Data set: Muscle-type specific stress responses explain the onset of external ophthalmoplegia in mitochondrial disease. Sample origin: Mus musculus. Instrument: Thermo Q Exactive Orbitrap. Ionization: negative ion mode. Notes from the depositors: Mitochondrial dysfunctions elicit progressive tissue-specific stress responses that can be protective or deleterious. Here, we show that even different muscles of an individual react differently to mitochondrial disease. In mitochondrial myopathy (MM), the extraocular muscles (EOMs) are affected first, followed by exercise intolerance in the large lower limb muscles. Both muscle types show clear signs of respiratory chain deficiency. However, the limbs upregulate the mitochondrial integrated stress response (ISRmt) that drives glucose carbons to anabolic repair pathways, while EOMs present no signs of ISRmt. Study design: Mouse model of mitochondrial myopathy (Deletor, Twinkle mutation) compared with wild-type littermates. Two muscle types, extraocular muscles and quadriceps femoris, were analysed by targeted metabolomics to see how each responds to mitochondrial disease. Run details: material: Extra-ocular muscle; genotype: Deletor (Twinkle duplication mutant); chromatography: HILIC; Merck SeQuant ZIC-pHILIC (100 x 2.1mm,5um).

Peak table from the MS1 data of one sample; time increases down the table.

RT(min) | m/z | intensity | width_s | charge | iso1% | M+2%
3.66 | 59.985 | 7.4e5 | 26 | - | - | -
3.66 | 75.002 | 4.9e5 | 5 | - | - | -
3.68 | 228.205 | 3.5e5 | 16 | - | - | -
3.68 | 102.056 | 2.4e5 | 15 | - | - | -
3.68 | 173.118 | 2.4e5 | 21 | - | - | -
3.70 | 96.970 | 1.4e5 | 7 | - | - | -
3.72 | 89.061 | 1.6e6 | 53 | - | - | -
3.72 | 116.929 | 1.7e5 | 12 | - | - | -
3.74 | 94.981 | 5.7e5 | 53 | - | - | -
3.74 | 93.035 | 1.4e5 | 12 | - | - | -
3.75 | 265.148 | 2.7e5 | 33 | - | - | -
3.79 | 101.025 | 1.8e5 | 21 | - | - | -
3.81 | 75.011 | 1.4e6 | 14 | - | - | -
3.81 | 199.170 | 2.7e5 | 37 | - | - | -
3.83 | 60.980 | 2.5e6 | 9 | - | - | -
3.83 | 60.988 | 1.5e6 | 6 | - | - | -
3.83 | 90.028 | 2.2e5 | 6 | - | - | -
3.85 | 61.005 | 4.7e6 | 6 | - | - | -
3.85 | 60.995 | 4.6e6 | 6 | - | - | -
3.85 | 60.995 | 3.3e6 | 5 | - | - | -
3.85 | 133.051 | 2.1e5 | 15 | - | - | -
3.87 | 60.980 | 5.0e6 | 23 | - | - | -
3.89 | 61.006 | 4.7e6 | 16 | - | - | -
3.89 | 165.041 | 3.7e5 | 34 | - | - | -
3.89 | 283.253 | 1.6e5 | 13 | - | - | -
3.91 | 60.988 | 1.6e6 | 11 | - | - | -
3.91 | 181.087 | 1.7e5 | 8 | - | - | -
3.95 | 60.998 | 1.5e6 | 5 | - | - | -
3.97 | 239.140 | 2.3e5 | 18 | - | - | -
3.99 | 59.014 | 1.6e6 | 12 | - | - | -
3.99 | 313.079 | 1.2e5 | 12 | - | - | -
4.01 | 129.092 | 2.7e5 | 36 | - | - | -
4.01 | 218.103 | 1.5e5 | 9 | - | - | -
4.03 | 171.139 | 2.5e5 | 21 | - | - | -
4.09 | 154.087 | 3.0e5 | 14 | - | - | -
4.09 | 311.296 | 2.8e5 | 51 | - | - | -
4.09 | 96.970 | 2.3e5 | 20 | - | - | -
4.11 | 116.929 | 2.3e5 | 12 | - | - | -
4.14 | 91.022 | 2.6e6 | 14 | - | - | -
4.14 | 178.018 | 8.1e5 | 16 | - | - | -
4.14 | 87.009 | 3.5e5 | 7 | - | - | -
4.14 | 90.028 | 1.8e5 | 16 | - | - | -
4.16 | 157.050 | 1.3e6 | 6 | - | - | -
4.16 | 241.073 | 8.1e5 | 8 | - | - | -
4.18 | 128.084 | 4.7e6 | 6 | - | - | -
4.18 | 185.082 | 2.2e6 | 6 | - | - | -
4.18 | 237.124 | 1.9e6 | 8 | 1 | 19 | -
4.18 | 59.014 | 1.8e6 | 50 | - | - | -
4.18 | 143.090 | 1.8e6 | 5 | - | - | -
4.18 | 150.097 | 1.7e6 | 5 | - | - | -
4.18 | 135.092 | 1.3e6 | 6 | - | - | -
4.18 | 151.040 | 1.3e6 | 6 | - | - | -
4.18 | 101.061 | 1.1e6 | 9 | - | - | -
4.18 | 201.124 | 9.7e5 | 5 | - | - | -
4.18 | 131.071 | 9.4e5 | 6 | - | - | -
4.18 | 407.281 | 8.1e5 | 6 | - | - | -
4.18 | 183.103 | 7.7e5 | 6 | - | - | -
4.18 | 169.087 | 7.0e5 | 15 | - | - | -
4.18 | 237.091 | 6.5e5 | 6 | - | - | -
4.18 | 173.082 | 6.2e5 | 10 | - | - | -
4.18 | 245.151 | 5.7e5 | 5 | - | - | -
4.18 | 167.071 | 4.7e5 | 5 | - | - | -
4.18 | 199.595 | 4.6e5 | 5 | - | - | -
4.18 | 192.067 | 4.5e5 | 5 | - | - | -
4.18 | 114.937 | 4.2e5 | 8 | - | - | -
4.18 | 263.105 | 4.0e5 | 5 | - | - | -
4.18 | 168.963 | 4.0e5 | 8 | - | - | -
4.18 | 187.134 | 3.6e5 | 13 | - | - | -
4.18 | 137.028 | 2.8e5 | 6 | - | - | -
4.18 | 185.118 | 2.8e5 | 6 | - | - | -
4.18 | 227.129 | 2.8e5 | 5 | - | - | -
4.20 | 61.006 | 5.2e6 | 5 | - | - | -
4.20 | 178.051 | 5.1e6 | 5 | 1 | 11 | -
4.20 | 243.160 | 4.9e6 | 5 | 1 | 12 | -
4.20 | 126.936 | 3.7e6 | 5 | - | - | -
4.20 | 145.087 | 3.5e6 | 5 | - | - | -
4.20 | 174.023 | 3.3e6 | 5 | - | - | -
4.20 | 133.087 | 2.8e6 | 6 | - | - | -
4.20 | 159.103 | 2.6e6 | 6 | - | - | -
4.20 | 128.933 | 2.5e6 | 5 | - | - | -
4.20 | 87.045 | 2.1e6 | 5 | - | - | -
4.20 | 190.054 | 2.1e6 | 5 | - | - | -
4.20 | 125.036 | 2.1e6 | 6 | - | - | -
4.20 | 113.061 | 1.9e6 | 6 | - | - | -
4.20 | 127.077 | 1.8e6 | 5 | - | - | -
4.20 | 188.072 | 1.6e6 | 5 | - | - | -
4.20 | 99.009 | 1.5e6 | 6 | - | - | -
4.20 | 257.176 | 1.5e6 | 5 | - | - | -
4.20 | 201.113 | 1.4e6 | 5 | - | - | -
4.20 | 187.098 | 1.4e6 | 8 | - | - | -
4.20 | 121.578 | 1.2e6 | 5 | - | - | -
4.20 | 203.092 | 1.2e6 | 5 | - | - | -
4.20 | 85.030 | 1.2e6 | 8 | - | - | -
4.20 | 227.140 | 1.1e6 | 5 | - | - | -
4.20 | 159.066 | 1.1e6 | 6 | - | - | -
4.20 | 82.946 | 1.1e6 | 5 | - | - | -
4.20 | 124.991 | 1.1e6 | 5 | - | - | -
4.20 | 60.989 | 1.1e6 | 5 | - | - | -
4.20 | 134.047 | 1.1e6 | 6 | - | - | -
4.20 | 142.082 | 1.0e6 | 5 | - | - | -
